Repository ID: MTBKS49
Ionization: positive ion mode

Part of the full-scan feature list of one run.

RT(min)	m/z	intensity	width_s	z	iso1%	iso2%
16.27	1235.543	2.2e2	5	1	79	36
16.28	606.660	5.1e2	8	-	-	-
16.28	606.501	4.1e2	3	-	-	-
16.28	645.248	2.1e2	9	-	-	-
16.30	607.847	1.1e4	6	-	-	-
16.30	608.835	1.0e4	5	-	-	-
16.30	610.545	9.0e3	6	2	95	-
16.30	609.543	8.4e3	8	-	-	-
16.30	609.859	5.1e3	6	-	-	-
16.30	608.175	4.4e3	5	-	-	-
16.30	612.255	2.9e3	5	-	-	-
16.30	610.342	1.4e3	6	-	-	-
16.30	606.843	9.6e2	5	-	-	-
16.30	612.745	5.9e2	6	1	15	-
16.30	606.267	8.6e3	7	-	-	-
16.30	610.252	4.3e3	5	2	120	-
16.30	607.014	1.0e3	5	-	-	-
16.30	612.047	8.2e2	6	-	-	-
16.30	1212.554	3.3e2	6	-	-	-
16.31	1213.555	1.0e4	6	1	73	31
16.31	680.302	1.9e2	6	1	65	-
16.32	648.313	2.6e2	6	1	42	24
16.32	712.290	2.3e2	7	1	65	58
16.32	664.307	2.0e2	6	-	-	-
16.33	609.274	1.1e4	5	-	-	-
16.33	610.039	9.1e3	7	-	-	-
16.33	646.291	2.8e2	5	1	47	-
16.33	665.310	2.2e2	6	1	61	-
16.34	673.280	8.0e2	8	1	39	-
16.34	622.275	7.3e2	9	-	-	-
16.34	671.266	4.1e2	10	1	64	-
16.34	637.263	2.8e2	12	-	-	-
16.34	694.283	2.6e2	8	1	63	69
16.35	639.274	2.5e3	9	1	44	-
16.35	651.275	1.8e3	8	1	38	15
16.35	655.269	1.8e3	9	1	44	-
16.35	623.282	1.2e3	9	1	33	12
16.35	638.272	5.2e2	9	-	-	-
16.35	689.275	4.1e2	9	1	44	23
16.35	667.276	2.9e2	8	1	52	36
16.35	701.277	2.2e2	10	1	46	39
16.35	657.284	5.6e2	9	1	36	-
16.36	607.994	7.7e3	4	-	-	-
16.36	621.269	5.3e2	10	-	-	-
16.39	585.442	1.7e3	5	1	42	12
16.39	605.268	1.2e3	5	-	-	-
16.39	931.530	5.1e2	7	1	53	22
16.40	926.573	7.5e2	6	1	50	19
16.40	788.599	2.1e2	5	-	-	-
16.43	744.576	2.6e2	6	-	-	-
16.49	700.549	2.2e2	6	1	44	-
16.50	656.524	2.3e2	6	1	34	-
16.52	579.252	3.2e2	4	1	39	13
16.55	612.495	2.0e2	6	-	-	-
16.56	149.929	3.2e2	36	-	-	-
16.59	345.239	3.0e2	8	1	28	-
16.62	147.929	3.2e2	36	-	-	-
16.67	391.274	1.7e3	5	1	33	7
16.67	149.021	3.1e2	5	1	9	-
16.70	371.308	7.0e2	4	1	29	-
16.93	738.474	2.1e2	2	-	-	-
16.94	764.521	2.2e3	3	1	47	-
16.94	769.481	5.0e2	3	1	48	-
16.95	585.438	5.0e3	7	1	49	13
16.95	307.220	5.1e2	7	1	24	-
16.95	793.557	2.1e2	7	1	28	-
16.95	791.540	2.0e2	6	-	-	-
16.97	567.433	6.2e2	6	1	41	-
17.00	335.251	5.7e2	8	-	-	-
17.00	792.552	4.2e2	7	-	-	-
17.00	790.538	3.6e2	7	-	-	-
17.00	788.521	2.1e2	6	1	50	-
17.01	853.395	3.7e2	8	1	49	96
17.02	338.326	2.5e3	3	-	-	-
17.02	339.336	9.6e2	4	-	-	-
17.03	766.525	3.1e2	5	1	25	-
17.03	785.452	2.3e2	6	1	61	27
17.06	606.276	2.6e2	8	-	-	-
17.13	613.474	1.5e3	15	1	45	12
17.16	959.561	2.5e2	15	1	63	21
17.17	557.595	5.9e2	4	1	46	12
17.17	955.609	4.7e2	21	-	-	-
17.17	575.604	4.0e2	4	1	45	12
17.17	101.067	6.4e2	38	-	-	-
17.19	954.605	8.0e2	21	-	-	-
17.28	147.929	3.6e2	47	-	-	-
17.36	149.929	3.3e2	47	-	-	-
17.44	766.536	1.3e3	4	1	46	15
17.44	309.235	2.3e2	5	-	-	-
17.45	587.458	1.7e3	4	1	44	11
17.45	771.494	2.6e2	5	-	-	-
17.50	613.471	3.5e3	4	1	47	13
17.50	335.250	5.7e2	4	1	25	-
17.50	797.510	3.3e2	5	1	54	16
17.50	881.424	2.8e2	4	1	58	104
17.50	595.464	2.6e2	4	-	-	-
17.50	818.568	2.3e2	3	1	61	-
17.50	792.552	1.4e3	5	1	54	17
17.50	820.581	2.2e2	5	1	56	21
17.57	954.605	3.1e2	16	-	-	-
17.59	102.125	4.3e2	5	1	13	-
17.81	975.528	2.8e3	2	1	54	35
17.81	961.560	2.2e3	2	-	-	-
17.81	780.540	1.8e3	3	1	54	-
17.81	933.510	9.4e2	2	1	58	-
17.81	142.989	6.2e2	3	-	-	-
17.81	756.543	6.2e2	2	1	51	-
17.81	754.532	5.5e2	3	-	-	-
17.81	114.957	4.5e2	3	-	-	-
17.81	966.525	4.2e2	4	2	74	-
17.81	854.452	4.2e2	2	1	16	-
17.81	949.485	3.9e2	2	-	-	-
17.81	759.560	3.7e2	2	-	-	-
17.81	965.521	3.7e2	3	-	-	-
17.81	894.478	3.3e2	2	-	-	-
17.81	302.891	3.1e2	4	-	-	-
17.81	733.555	2.9e2	2	-	-	-
17.81	750.501	2.9e2	2	-	-	-
17.81	944.578	2.9e2	3	-	-	-
17.81	834.477	2.2e2	3	-	-	-
17.81	870.432	2.1e2	3	-	-	-
17.81	738.511	2.0e2	4	-	-	-
17.81	185.985	2.0e2	3	-	-	-
17.81	895.467	1.9e2	2	-	-	-
17.82	959.555	2.3e3	3	-	-	-
17.82	497.239	1.4e3	3	2	63	-
17.82	780.543	9.8e2	3	-	-	-
17.82	498.239	9.5e2	3	2	59	-
17.82	291.882	8.0e2	2	-	-	-
17.82	115.960	7.7e2	5	-	-	-
17.82	250.857	7.2e2	2	-	-	-
17.82	139.985	6.9e2	4	-	-	-
17.82	659.353	6.8e2	3	1	41	-
17.82	293.879	6.3e2	2	-	-	-
17.82	252.854	5.7e2	2	-	-	-
17.82	1041.504	5.2e2	2	-	-	-
17.82	138.976	4.9e2	5	-	-	-
17.82	141.984	4.1e2	2	-	-	-
17.82	614.476	3.9e2	4	1	47	-
17.82	335.145	2.7e2	3	-	-	-
17.82	295.877	2.6e2	3	-	-	-
17.82	549.204	2.5e2	2	2	70	-
17.82	101.010	2.4e2	4	-	-	-
17.82	548.201	2.4e2	2	-	-	-
17.82	254.852	2.3e2	3	-	-	-
17.82	372.789	2.2e2	2	-	-	-
17.82	1142.424	2.0e2	3	-	-	-
17.83	100.505	1.2e3	5	-	-	-
17.83	145.952	7.4e2	4	1	8	-
17.83	111.016	7.1e2	4	-	-	-
17.83	101.964	5.7e2	4	-	-	-
17.83	186.979	5.6e2	4	1	22	-
17.83	101.506	2.9e2	4	-	-	-
17.83	112.015	3.8e2	4	-	-	-
17.85	182.960	4.6e2	6	-	-	-
17.85	100.012	2.7e2	6	-	-	-
17.86	140.950	4.7e2	9	-	-	-
17.86	154.965	4.2e2	8	-	-	-
17.86	125.964	2.8e2	8	-	-	-
17.86	137.964	2.4e2	9	-	-	-
17.88	131.929	4.0e2	3	-	-	-
17.88	133.929	3.1e2	3	-	-	-
17.88	172.954	2.5e2	4	-	-	-
17.88	174.955	2.5e2	3	-	-	-
17.94	186.966	2.2e2	3	-	-	-
17.94	182.971	3.8e2	4	-	-	-
18.00	113.957	9.2e2	31	-	-	-
18.01	246.857	4.5e2	19	-	-	-
18.03	182.978	2.8e2	26	-	-	-
18.03	258.876	2.4e2	8	-	-	-
18.05	158.958	4.7e2	37	-	-	-
18.06	287.883	3.2e2	19	1	16	-
18.06	258.871	2.1e2	9	-	-	-
18.07	259.852	2.1e2	16	-	-	-
18.27	182.974	2.1e2	5	-	-	-
18.49	182.971	2.0e2	4	-	-	-
18.50	186.963	2.4e2	20	-	-	-
